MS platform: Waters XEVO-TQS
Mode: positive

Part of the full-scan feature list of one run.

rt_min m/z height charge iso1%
3.39 827.762 8.0e7 - -
3.39 827.890 7.9e7 - -
3.39 827.826 7.8e7 - -
3.39 827.954 7.6e7 - -
3.39 827.698 7.4e7 - -
3.39 828.018 7.3e7 - -
3.39 827.634 7.2e7 - -
3.39 828.082 7.1e7 - -
3.39 828.146 6.8e7 - -
3.39 827.570 6.3e7 - -
3.39 136.104 5.7e7 - -
3.45 752.618 1.3e8 - -
3.45 752.170 1.3e8 - -
3.45 752.234 1.3e8 - -
3.45 752.298 1.3e8 - -
3.45 752.362 1.3e8 - -
3.45 752.426 1.3e8 - -
3.45 752.490 1.3e8 - -
3.45 752.554 1.3e8 - -
3.45 751.978 1.3e8 - -
3.45 751.914 1.3e8 - -
3.45 751.850 1.3e8 - -
3.45 751.786 1.3e8 - -
3.45 751.722 1.3e8 - -
3.45 751.658 1.3e8 - -
3.45 751.594 1.3e8 - -
3.45 751.530 1.3e8 - -
3.45 752.042 1.3e8 - -
3.45 753.130 1.3e8 - -
3.45 752.106 1.3e8 - -
3.45 752.682 1.3e8 - -
3.45 752.746 1.3e8 - -
3.45 752.810 1.3e8 - -
3.45 752.874 1.3e8 - -
3.45 752.938 1.3e8 - -
3.45 753.002 1.3e8 - -
3.45 753.066 1.3e8 - -
3.45 487.621 5.1e7 - -
3.47 751.466 1.3e8 - -
3.47 751.402 1.3e8 - -
3.52 714.982 1.3e8 - -
3.52 714.918 1.3e8 - -
3.54 715.302 1.3e8 - -
3.54 715.238 1.3e8 - -
3.54 715.174 1.3e8 - -
3.54 715.110 1.3e8 - -
3.54 715.046 1.3e8 - -
3.54 714.854 1.3e8 - -
3.54 714.790 1.3e8 - -
3.54 714.726 1.3e8 - -
3.54 714.662 1.3e8 - -
3.54 714.598 1.3e8 - -
3.54 714.534 1.3e8 - -
3.54 714.470 1.3e8 - -
3.56 715.366 1.3e8 - -
3.56 715.494 1.3e8 - -
3.56 716.070 1.2e8 - -
3.56 716.326 8.1e7 - -
3.56 226.950 8.0e7 - -
3.56 227.014 7.7e7 - -
3.56 226.886 7.6e7 - -
3.56 227.078 7.1e7 - -
3.56 226.758 7.1e7 - -
3.56 716.390 7.1e7 - -
3.56 227.142 6.9e7 - -
3.56 226.566 6.8e7 - -
3.56 716.454 5.8e7 - -
3.56 362.666 4.5e7 - -
3.56 359.594 4.3e7 - -
3.56 716.582 4.0e7 - -
3.58 715.430 1.3e8 - -
3.58 714.406 1.3e8 - -
3.58 715.558 1.3e8 - -
3.58 715.622 1.3e8 - -
3.58 715.814 1.3e8 - -
3.58 715.942 1.3e8 - -
3.58 715.878 1.3e8 - -
3.58 715.686 1.3e8 - -
3.58 716.006 1.3e8 - -
3.58 715.750 1.3e8 - -
3.58 716.134 1.2e8 - -
3.58 714.342 1.2e8 - -
3.58 202.302 1.2e8 - -
3.58 201.982 1.1e8 - -
3.58 202.110 1.1e8 - -
3.58 202.238 1.1e8 - -
3.58 202.046 1.1e8 - -
3.58 716.198 1.0e8 - -
3.58 201.918 1.0e8 - -
3.58 202.366 1.0e8 - -
3.58 716.262 9.2e7 - -
3.58 201.726 8.1e7 - -
3.58 714.278 7.5e7 - -
3.58 716.518 4.9e7 - -
3.58 716.710 4.1e7 - -
3.60 202.174 1.1e8 - -
3.60 201.854 9.9e7 - -
3.60 202.430 9.1e7 - -
3.60 201.790 9.0e7 - -
3.64 686.499 3.7e7 - -
3.68 733.416 6.5e7 - -
3.79 714.790 1.3e8 - -
3.81 714.918 1.3e8 - -
3.81 714.854 1.3e8 - -
3.83 737.449 3.6e7 - -
3.84 737.961 4.0e7 - -
3.84 737.833 3.9e7 - -
3.84 240.202 3.5e7 - -
3.84 240.266 3.4e7 - -
3.86 737.897 3.9e7 - -
3.86 712.422 3.9e7 - -
3.86 738.025 3.9e7 - -
3.86 327.266 3.8e7 - -
3.86 487.685 3.5e7 - -
3.88 736.809 3.7e7 - -
3.92 750.890 3.5e7 - -
3.96 359.594 5.1e7 - -
3.96 751.018 3.5e7 - -
4.13 240.330 3.5e7 - -
4.13 240.010 3.2e7 - -
4.28 535.949 2.9e7 - -
4.30 487.685 3.2e7 - -
4.45 240.074 3.6e7 - -
4.45 831.410 3.2e7 - -
4.45 609.369 3.0e7 - -
4.49 459.775 3.1e7 - -
4.49 239.946 3.0e7 - -
4.49 536.013 2.9e7 - -
4.51 686.627 3.1e7 - -
4.51 834.226 3.1e7 - -
4.53 513.737 3.8e7 - -
4.53 734.120 3.3e7 - -
4.53 240.394 3.3e7 - -
4.72 733.928 4.0e7 - -
4.72 734.056 3.8e7 - -
4.76 612.377 3.2e7 - -
4.78 515.850 3.1e7 - -
4.78 536.013 2.9e7 - -
4.82 104.156 1.3e8 - -
4.82 104.092 1.3e8 - -
4.82 104.028 1.3e8 - -
4.83 104.284 1.3e8 - -
4.83 104.220 1.3e8 - -
4.83 103.964 1.3e8 - -
4.83 103.900 1.3e8 - -
4.83 103.836 1.3e8 - -
4.83 103.772 1.3e8 - -
4.83 359.594 5.2e7 - -
4.87 104.348 1.3e8 - -
4.87 103.708 1.3e8 - -
4.87 103.644 1.3e8 - -
4.87 104.412 1.3e8 - -
4.87 103.580 8.3e7 - -
4.87 104.476 6.4e7 - -
4.93 536.077 3.0e7 - -
4.95 714.790 3.0e7 - -
4.95 714.918 2.9e7 - -
4.99 240.330 3.5e7 - -
4.99 714.854 2.8e7 - -
5.04 686.627 2.9e7 - -
5.06 686.883 2.7e7 - -
5.08 240.010 3.2e7 - -
5.14 757.355 2.8e7 - -
5.18 714.854 2.9e7 - -
5.20 686.563 3.2e7 - -
5.20 760.555 2.8e7 - -
5.29 760.491 3.1e7 - -
5.31 715.046 2.8e7 - -
5.37 536.013 2.9e7 - -
5.39 733.736 4.4e7 - -
5.39 535.949 3.1e7 - -
5.41 686.691 2.9e7 - -
5.41 686.947 2.7e7 - -
5.42 536.141 3.0e7 - -
5.48 734.184 3.1e7 - -
5.50 535.885 3.2e7 - -
5.52 709.221 3.2e7 - -
5.56 757.355 2.9e7 - -
5.58 686.627 2.8e7 - -
5.63 714.918 3.1e7 - -
5.63 714.982 2.9e7 - -
5.63 714.726 2.7e7 - -
5.65 535.821 2.8e7 - -
5.69 714.854 3.0e7 - -
5.73 831.410 3.2e7 - -
5.73 834.290 3.0e7 - -
5.75 609.369 3.0e7 - -
5.77 714.790 2.9e7 - -
5.77 535.949 2.7e7 - -
5.79 239.946 3.0e7 - -
5.79 326.433 2.9e7 - -
5.82 240.010 3.0e7 - -
5.88 694.500 3.2e7 - -
5.90 240.458 3.0e7 - -
5.94 686.755 2.9e7 - -
5.98 326.433 3.0e7 - -
5.98 714.918 2.9e7 - -
6.00 686.627 3.1e7 - -
6.05 687.011 2.9e7 - -
6.07 609.369 3.3e7 - -
